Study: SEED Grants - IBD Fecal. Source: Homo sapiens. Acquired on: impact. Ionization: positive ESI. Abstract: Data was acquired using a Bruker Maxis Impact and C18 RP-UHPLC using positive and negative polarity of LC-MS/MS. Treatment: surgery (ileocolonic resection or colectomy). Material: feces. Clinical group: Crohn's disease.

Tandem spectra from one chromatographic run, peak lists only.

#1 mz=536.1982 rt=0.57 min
85.032 (0.06)
97.029 (0.05)
127.040 (0.06)
143.073 (0.07)
148.040 (0.05)
154.048 (0.05)
160.040 (0.08)
166.050 (0.17)
178.050 (0.10)
190.054 (0.06)
202.051 (0.04)
208.062 (0.07)
232.062 (0.03)
244.057 (0.04)
262.072 (0.07)
280.081 (0.27)
281.088 (0.07)
298.092 (1.00)
299.097 (0.18)
300.096 (0.04)

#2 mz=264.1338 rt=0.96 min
120.046 (0.11)
120.083 (0.04)
137.059 (0.11)
148.039 (1.00)
149.043 (0.07)
166.049 (0.55)
246.124 (0.17)
264.132 (0.05)

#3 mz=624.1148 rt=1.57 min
477.990 (0.04)
540.006 (0.11)
558.017 (0.04)
622.029 (1.00)

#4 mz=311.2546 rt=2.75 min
120.046 (0.18)
148.039 (1.00)
166.050 (0.51)
167.056 (0.04)
180.065 (0.05)

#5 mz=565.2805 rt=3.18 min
136.077 (0.04)
183.146 (0.04)
488.109 (0.04)
565.284 (1.00)

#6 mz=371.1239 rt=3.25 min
247.934 (0.05)
265.058 (0.10)
269.931 (0.05)
291.112 (0.11)
307.104 (0.05)
333.089 (0.07)
334.085 (0.06)
335.101 (1.00)
336.105 (0.12)
351.091 (0.07)
353.115 (0.47)
354.116 (0.14)
369.300 (0.06)

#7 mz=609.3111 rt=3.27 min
468.134 (0.02)
609.309 (1.00)

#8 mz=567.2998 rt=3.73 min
89.061 (0.13)
133.088 (0.14)
261.126 (0.06)
437.240 (0.06)
564.292 (0.34)
564.791 (0.18)
565.291 (0.22)
565.791 (0.06)
567.297 (1.00)

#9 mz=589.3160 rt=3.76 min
133.086 (0.05)
261.129 (0.03)
305.155 (0.03)
349.182 (0.04)
393.204 (0.03)
437.239 (0.08)
555.112 (0.02)
586.304 (0.32)
586.805 (0.25)
587.307 (0.14)
589.312 (1.00)

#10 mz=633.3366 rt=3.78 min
129.101 (0.05)
305.158 (0.09)
349.182 (0.06)
393.214 (0.05)
437.230 (0.07)
630.331 (0.31)
630.827 (0.20)
631.323 (0.09)
633.337 (1.00)

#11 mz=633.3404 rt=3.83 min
89.061 (0.04)
111.045 (0.02)
133.086 (0.03)
137.059 (0.01)
155.078 (0.01)
177.113 (0.02)
243.120 (0.01)
261.130 (0.02)
305.160 (0.02)
333.060 (0.02)
349.187 (0.01)
393.210 (0.03)
394.208 (0.01)
437.231 (0.02)
438.240 (0.02)
481.264 (0.04)
525.307 (0.02)
608.325 (0.01)
608.819 (0.02)
630.328 (0.25)
630.831 (0.18)
631.332 (0.08)
631.833 (0.02)
633.338 (1.00)

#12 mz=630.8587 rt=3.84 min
89.061 (0.67)
133.085 (0.98)
155.072 (0.47)
173.078 (0.34)
261.134 (0.48)
287.147 (0.56)
311.081 (0.53)
333.063 (0.43)
349.175 (0.34)
393.212 (0.62)
437.233 (0.53)
481.262 (1.00)
525.285 (0.53)
608.311 (0.42)
